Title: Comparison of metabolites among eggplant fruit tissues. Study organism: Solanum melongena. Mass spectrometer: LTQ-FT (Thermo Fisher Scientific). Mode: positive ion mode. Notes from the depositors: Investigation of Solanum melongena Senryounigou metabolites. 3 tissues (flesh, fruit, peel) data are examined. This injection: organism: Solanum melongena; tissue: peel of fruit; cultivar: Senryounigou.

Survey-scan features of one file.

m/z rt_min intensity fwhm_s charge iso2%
502.314 31.98 1.2e3 23 - -
680.296 32.03 1.2e3 21 - -
663.281 32.03 7.2e2 32 - -
380.026 32.07 7.6e2 21 - -
714.622 32.07 7.3e2 36 - -
1123.621 32.12 9.3e2 26 - -
811.466 32.12 7.0e2 21 - -
540.612 32.16 4.1e3 63 - -
551.352 32.16 2.6e3 66 - -
378.016 32.16 2.2e3 29 - -
117.589 32.16 7.8e2 24 - -
304.643 32.16 6.5e2 18 - -
235.177 32.20 2.4e3 86 - -
663.311 32.20 1.7e3 34 - -
663.272 32.20 1.1e3 32 - -
663.258 32.20 9.7e2 32 - -
1123.775 32.20 8.4e2 26 - -
522.343 32.20 7.1e2 21 - -
380.022 32.25 1.3e3 140 - -
378.050 32.25 9.7e2 61 - -
1141.567 32.25 7.8e2 24 - -
469.339 32.25 6.9e2 32 - -
625.248 32.25 5.7e2 40 - -
610.246 32.29 1.2e3 81 - -
1118.597 32.29 1.1e3 34 - -
391.284 32.34 1.4e3 13 - -
470.357 32.34 1.2e3 55 - -
1142.658 32.34 1.2e3 37 - -
357.272 32.34 8.9e2 19 - -
1102.829 32.34 8.6e2 42 - -
609.255 32.38 3.8e3 548 - -
664.305 32.38 2.4e3 42 - -
522.355 32.42 2.2e3 48 1 -
609.320 32.42 1.1e3 55 - -
1103.672 32.42 1.1e3 16 - -
552.355 32.42 8.7e2 16 - -
377.031 32.42 5.6e2 32 - -
391.284 32.47 1.9e3 11 - -
559.342 32.51 1.1e3 94 - -
608.273 32.51 1.0e3 18 - -
810.395 32.56 1.5e3 132 - -
610.234 32.56 8.1e2 56 - -
811.462 32.56 8.0e2 16 - -
1124.786 32.56 5.7e2 24 - -
1119.644 32.60 1.4e3 27 - -
522.361 32.60 1.4e3 21 - -
376.053 32.60 8.5e2 21 - -
811.376 32.64 9.6e2 58 - -
377.043 32.64 9.1e2 19 - -
379.031 32.64 7.9e2 42 - -
1133.832 32.64 7.0e2 26 - -
1119.899 32.64 5.2e2 11 - -
551.854 32.69 1.6e3 63 - -
304.641 32.69 1.4e3 107 - -
1132.786 32.69 9.7e2 19 - -
198.186 32.69 9.6e2 21 - -
540.593 32.69 9.0e2 65 - -
117.589 32.69 6.6e2 26 - -
611.287 32.73 1.5e3 26 - -
1118.857 32.73 1.2e3 56 - -
665.348 32.78 1.3e3 34 - -
559.353 32.78 9.7e2 81 - -
551.340 32.78 5.7e2 21 - -
665.287 32.82 1.6e3 26 - -
1119.601 32.82 7.5e2 35 - -
682.343 32.87 3.5e3 31 - -
665.272 32.87 8.2e2 19 - -
810.984 32.87 7.4e2 42 - -
378.016 32.91 2.3e3 37 - -
228.196 32.91 1.8e3 13 - -
1120.753 32.91 1.7e3 28 - -
1102.619 32.91 1.4e3 163 - -
679.332 32.91 1.0e3 50 - -
224.186 32.91 9.7e2 21 - -
1103.752 32.91 8.0e2 55 - -
1101.637 32.95 1.3e3 26 - -
1124.737 32.95 1.1e3 60 - -
318.290 33.00 1.4e3 15 - -
1494.502 33.00 1.1e3 36 - -
1124.773 33.00 9.1e2 34 - -
318.293 33.04 2.6e3 10 - -
1123.510 33.04 1.1e3 94 - -
610.234 33.04 8.3e2 34 - -
1141.711 33.04 7.1e2 23 - -
1119.695 33.08 2.6e3 18 - -
546.319 33.08 1.3e3 15 - -
665.257 33.08 8.5e2 26 - -
715.605 33.08 6.7e2 15 - -
810.481 33.08 5.3e2 42 - -
811.920 33.12 2.6e3 71 - -
626.280 33.12 1.1e3 42 - -
540.626 33.12 6.9e2 18 - -
541.281 33.16 2.3e3 81 - -
1124.600 33.16 6.1e2 20 - -
378.016 33.21 2.0e3 32 - -
405.203 33.21 7.6e2 34 - -
378.050 33.25 9.0e2 34 - -
1118.853 33.25 8.9e2 37 - -
1124.558 33.25 8.7e2 42 - -
714.625 33.25 7.4e2 21 - -
1124.512 33.25 5.8e2 32 - -
376.019 33.29 1.9e3 29 - -
1102.581 33.29 9.7e2 115 - -
811.394 33.29 8.0e2 13 - -
714.456 33.29 7.7e2 29 - -
189.015 33.34 7.1e2 31 - -
469.340 33.34 7.1e2 26 - -
376.011 33.34 7.0e2 57 - -
1123.705 33.43 2.8e3 60 - -
1123.778 33.43 1.1e3 142 - -
1125.712 33.43 8.1e2 19 - -
1139.700 33.47 1.5e3 197 - -
377.029 33.47 5.4e2 32 - -
188.018 33.52 1.1e3 45 - -
357.272 33.52 1.1e3 29 - -
376.053 33.52 8.8e2 49 - -
377.045 33.52 8.7e2 68 - -
540.927 33.52 8.1e2 32 - -
117.589 33.52 7.8e2 29 - -
1119.868 33.52 7.3e2 42 - -
470.358 33.56 1.4e3 141 - -
607.265 33.56 1.1e3 18 - -
1124.710 33.60 1.7e3 53 - -
382.029 33.60 1.1e3 26 - -
779.541 33.65 1.6e3 21 - -
1494.498 33.65 1.3e3 29 - -
610.310 33.65 9.8e2 102 - -
376.019 33.69 2.3e3 31 - -
376.032 33.69 1.8e3 327 - -
380.027 33.69 1.3e3 92 - -
280.247 33.69 1.1e3 50 - -
266.226 33.69 7.9e2 45 - -
1119.600 33.69 7.0e2 42 - -
347.197 33.73 3.1e3 10 - -
353.268 33.73 3.1e3 10 - -
347.193 33.73 2.4e3 13 - -
1118.552 33.73 1.6e3 53 - -
304.626 33.73 6.4e2 21 - -
376.060 33.73 5.1e2 26 - -
404.207 33.78 4.3e3 11 - -
764.208 33.78 3.2e3 16 - -
762.212 33.78 2.8e3 10 - -
266.227 33.78 1.5e3 21 - -
266.223 33.78 1.4e3 13 - -
1101.633 33.78 1.2e3 18 - -
611.287 33.78 1.2e3 115 - -
266.230 33.78 9.2e2 26 - -
188.017 33.78 8.9e2 116 - -
716.525 33.78 8.8e2 87 - -
811.330 33.78 7.8e2 39 - -
249.200 33.78 6.4e2 21 - -
236.179 33.78 6.2e2 86 - -
267.236 33.82 2.5e3 21 - -
280.249 33.82 2.3e3 21 - -
665.258 33.82 8.9e2 26 - -
304.642 33.82 8.3e2 16 - -
609.320 33.82 6.5e2 21 - -
717.562 33.86 1.1e3 73 - -
266.235 33.86 1.1e3 26 - -
714.456 33.86 1.0e3 76 - -
811.443 33.86 8.1e2 76 - -
1133.652 33.86 6.8e2 21 - -
682.343 33.91 3.5e3 29 - -
665.287 33.91 1.7e3 34 - -
1101.544 33.91 1.0e3 24 1 -
811.375 33.91 9.6e2 66 - -
665.272 33.91 9.4e2 47 - -
357.769 33.91 7.4e2 40 - -
714.587 33.95 2.8e3 236 - -
378.046 33.95 1.3e3 121 - -
378.050 33.95 1.1e3 16 - -
1123.508 33.95 1.0e3 34 - -
357.771 33.95 7.7e2 58 - -
1102.833 33.95 7.5e2 29 - -
682.311 33.95 6.2e2 19 - -
665.348 34.00 1.5e3 26 - -
1118.856 34.00 1.0e3 40 - -
266.238 34.00 8.5e2 26 - -
714.651 34.00 7.3e2 21 - -
378.016 34.04 1.8e3 31 - -
666.290 34.04 7.7e2 16 - -
665.302 34.08 1.2e3 29 1 -
379.031 34.08 6.9e2 76 - -
714.530 34.13 2.5e3 244 - -
610.299 34.13 8.9e2 122 - -
198.185 34.17 9.8e2 42 - -
379.018 34.17 5.8e2 18 - -
1123.706 34.22 2.9e3 63 - -
378.008 34.22 8.3e2 18 - -
1119.556 34.22 8.0e2 89 - -
504.316 34.26 3.5e3 10 - -
381.036 34.26 2.5e3 26 - -
1119.780 34.26 1.7e3 34 - -
1104.708 34.26 1.5e3 161 - -
382.029 34.26 1.2e3 53 - -
559.353 34.26 1.1e3 63 - -
1103.756 34.26 8.3e2 45 - -
376.053 34.26 7.8e2 94 - -
376.057 34.26 7.7e2 21 - -
610.310 34.26 6.8e2 42 - -
609.319 34.26 6.5e2 45 - -
715.487 34.30 1.7e3 253 - -
779.541 34.30 1.4e3 21 - -
696.542 34.30 1.0e3 34 - -
1124.558 34.30 6.2e2 27 - -
1133.703 34.30 5.7e2 19 - -
376.019 34.35 1.9e3 66 1 93
1494.491 34.35 1.5e3 16 - -
716.577 34.35 1.0e3 45 - -
379.043 34.35 9.8e2 21 - -
810.984 34.35 8.5e2 53 - -
609.294 34.39 3.5e3 380 - -
377.041 34.39 2.1e3 93 - -
236.186 34.39 2.1e3 21 - -
551.853 34.39 1.8e3 68 - -
304.641 34.39 1.5e3 192 - -
626.279 34.39 1.1e3 32 - -
1140.572 34.39 8.5e2 37 - -
540.593 34.39 6.6e2 53 3 -
515.322 34.44 3.7e3 11 - -
304.647 34.44 5.7e2 16 - -
811.463 34.44 5.0e2 24 - -
1119.694 34.48 2.8e3 40 - -
1124.710 34.48 1.5e3 39 - -
1124.734 34.48 9.6e2 48 - -
357.268 34.53 1.5e3 66 - -
1102.642 34.53 9.8e2 21 - -
1140.743 34.53 8.0e2 63 - -
1119.599 34.53 7.0e2 24 - -
405.203 34.53 5.6e2 32 - -
715.574 34.57 2.5e3 75 - -
715.539 34.57 1.9e3 42 - -
1132.707 34.62 1.1e3 23 - -
357.272 34.62 8.9e2 66 - -
714.483 34.70 3.7e3 280 - -
778.538 34.70 2.4e3 134 - -
686.484 34.70 1.3e3 97 - -
1101.826 34.70 1.1e3 186 - -
677.317 34.75 1.8e3 49 - -
714.605 34.75 1.4e3 118 1 48
540.931 34.75 6.2e2 31 - -
715.591 34.79 2.2e3 91 - -
609.267 34.79 2.0e3 209 - -
647.307 34.79 1.4e3 18 - -
1120.693 34.79 9.1e2 29 - -
1124.556 34.79 8.2e2 13 - -
1120.819 34.79 7.9e2 22 - -
379.030 34.79 6.8e2 39 - -
541.282 34.84 2.2e3 52 - -
810.895 34.84 1.4e3 98 - -
1139.567 34.88 1.1e3 86 - -
235.186 34.88 1.1e3 50 - -
625.276 34.96 4.3e3 327 - -
714.623 34.96 9.1e2 18 - -
1121.730 35.00 1.6e3 26 - -
304.637 35.00 1.3e3 26 - -
625.250 35.00 7.4e2 44 - -
378.009 35.00 5.9e2 20 - -
238.130 35.03 3.4e3 9 - -
951.490 35.03 3.3e3 11 - -
238.131 35.03 2.7e3 11 - -
238.141 35.03 2.5e3 13 - -
238.128 35.03 2.4e3 11 - -
1084.552 35.03 2.2e3 9 - -
1119.778 35.03 2.2e3 44 - -
238.143 35.03 2.2e3 13 - -
1118.640 35.03 2.1e3 97 - -
158.756 35.03 1.8e3 11 - -
520.249 35.03 1.7e3 21 - -
1494.484 35.03 1.6e3 77 - -
714.468 35.03 1.6e3 34 - -
520.277 35.03 1.6e3 23 - -
158.758 35.03 1.4e3 9 - -
377.044 35.03 1.2e3 89 - -
1123.555 35.03 9.6e2 139 - -
476.241 35.07 4.0e3 16 - -
960.557 35.07 3.9e3 18 - -
485.287 35.07 3.3e3 19 - -
1118.814 35.07 2.5e3 325 - -
476.229 35.07 2.3e3 11 - -
476.322 35.07 2.2e3 11 - -
158.757 35.07 1.9e3 9 - -
476.214 35.07 1.9e3 9 - -
238.147 35.07 1.9e3 9 - -
1140.702 35.07 1.2e3 11 - -
1142.662 35.07 1.2e3 11 - -
1139.741 35.07 1.1e3 121 - -
476.337 35.07 1.1e3 13 - -
476.196 35.07 1.1e3 9 - -
266.227 35.07 8.3e2 34 - -
476.344 35.07 7.3e2 13 - -
382.030 35.11 1.2e3 49 - -
1118.599 35.11 1.1e3 28 1 -
117.589 35.11 9.9e2 64 - -
198.185 35.11 9.1e2 118 - -
1147.759 35.14 1.9e3 55 - -
380.023 35.14 1.6e3 44 - -
1103.755 35.14 7.7e2 21 - -
595.264 35.18 2.7e3 10 - -
595.304 35.18 2.5e3 12 - -
379.032 35.18 6.8e2 67 - -
811.443 35.22 1.4e3 55 - -
377.031 35.22 8.0e2 71 - -
469.354 35.26 3.6e3 159 - -
596.298 35.26 1.6e3 12 - -
502.314 35.26 1.5e3 32 - -
485.272 35.26 1.3e3 37 - -
485.263 35.26 6.1e2 18 - -
609.242 35.31 1.3e3 188 - -
609.320 35.31 9.8e2 105 - -
357.268 35.35 1.5e3 33 - -
559.342 35.35 9.5e2 26 - -
811.464 35.35 8.8e2 71 - -
714.454 35.35 7.5e2 18 - -
485.279 35.35 6.7e2 16 - -
714.572 35.39 3.2e3 317 - -
1119.817 35.39 1.9e3 55 - -
1124.711 35.39 1.6e3 24 - -
1101.791 35.39 1.3e3 27 - -
717.562 35.39 1.3e3 29 - -
485.295 35.39 1.1e3 26 - -
1123.733 35.39 1.0e3 47 - -
485.305 35.39 1.0e3 13 - -
1132.788 35.39 7.0e2 10 - -
1119.645 35.44 1.1e3 42 - -
551.352 35.48 2.3e3 130 - -
376.019 35.48 1.9e3 70 - -
188.017 35.48 8.6e2 123 - -
1124.770 35.48 6.3e2 23 - -
467.278 35.52 1.4e3 16 - -
779.542 35.52 1.1e3 23 - -
714.441 35.52 8.6e2 23 - -
235.191 35.52 5.9e2 19 - -
715.608 35.57 1.0e3 47 - -
540.958 35.57 6.5e2 15 - -
810.851 35.66 1.2e3 31 - -
309.998 35.66 1.1e3 15 - -
1119.554 35.66 9.8e2 36 - -
1123.780 35.66 7.7e2 18 - -
716.525 35.66 7.5e2 102 - -
1132.829 35.66 6.6e2 24 - -
378.016 35.70 2.1e3 57 - -
610.260 35.70 1.3e3 53 - -
405.204 35.70 6.8e2 31 - -
476.301 35.74 1.5e3 15 - -
745.502 35.74 1.1e3 28 - -
1102.646 35.74 9.3e2 33 - -
1139.569 35.74 9.0e2 46 - -
714.605 35.78 1.4e3 79 - -
405.197 35.78 9.0e2 46 - -
1124.737 35.82 1.1e3 39 - -
811.375 35.82 9.1e2 44 - -
1120.782 35.82 8.0e2 58 - -
703.510 35.86 1.4e3 97 - -
714.624 35.86 1.0e3 47 - -
610.234 35.86 9.8e2 89 - -
714.441 35.86 8.5e2 56 - -
380.014 35.86 6.7e2 44 - -
609.267 35.91 2.0e3 37 - -
357.769 35.91 8.0e2 29 - -
714.639 35.91 6.9e2 47 - -
610.311 35.95 6.3e2 16 - -
117.589 36.00 1.0e3 35 - -
357.272 36.00 1.0e3 56 - -
1124.599 36.00 8.9e2 72 - -
744.490 36.00 7.3e2 22 - -
685.450 36.00 7.0e2 21 - -
1123.780 36.00 5.8e2 11 - -
1132.828 36.00 5.6e2 30 - -
810.893 36.04 1.1e3 67 - -
376.053 36.04 6.5e2 37 - -
1123.707 36.09 3.0e3 71 1 -
1123.553 36.09 1.1e3 51 - -
595.288 36.13 1.3e3 13 - -
1118.553 36.13 1.0e3 36 - -
1119.862 36.13 9.1e2 32 - -
1102.835 36.13 8.9e2 43 - -
378.016 36.22 2.0e3 40 - -
1124.740 36.22 8.8e2 50 - -
714.456 36.22 8.0e2 63 - -
1124.523 36.22 7.3e2 19 - -
716.540 36.27 9.8e2 60 - -
540.959 36.27 7.2e2 66 - -
377.033 36.27 5.9e2 56 - -
188.020 36.27 5.6e2 16 - -
609.268 36.31 1.9e3 70 - -
357.268 36.31 1.5e3 56 - -
1102.540 36.31 9.8e2 68 - -
380.027 36.31 9.0e2 50 - -
224.186 36.31 6.7e2 16 - -
1133.836 36.31 6.1e2 21 - -
470.357 36.35 1.2e3 71 - -
1119.633 36.35 9.2e2 35 - -
309.998 36.35 7.0e2 30 - -
1132.787 36.35 7.0e2 24 - -
189.016 36.35 5.9e2 19 - -
610.247 36.40 8.8e2 44 - -
235.185 36.44 1.8e3 13 - -
758.570 36.44 1.0e3 45 - -
1123.811 36.44 8.3e2 22 - -
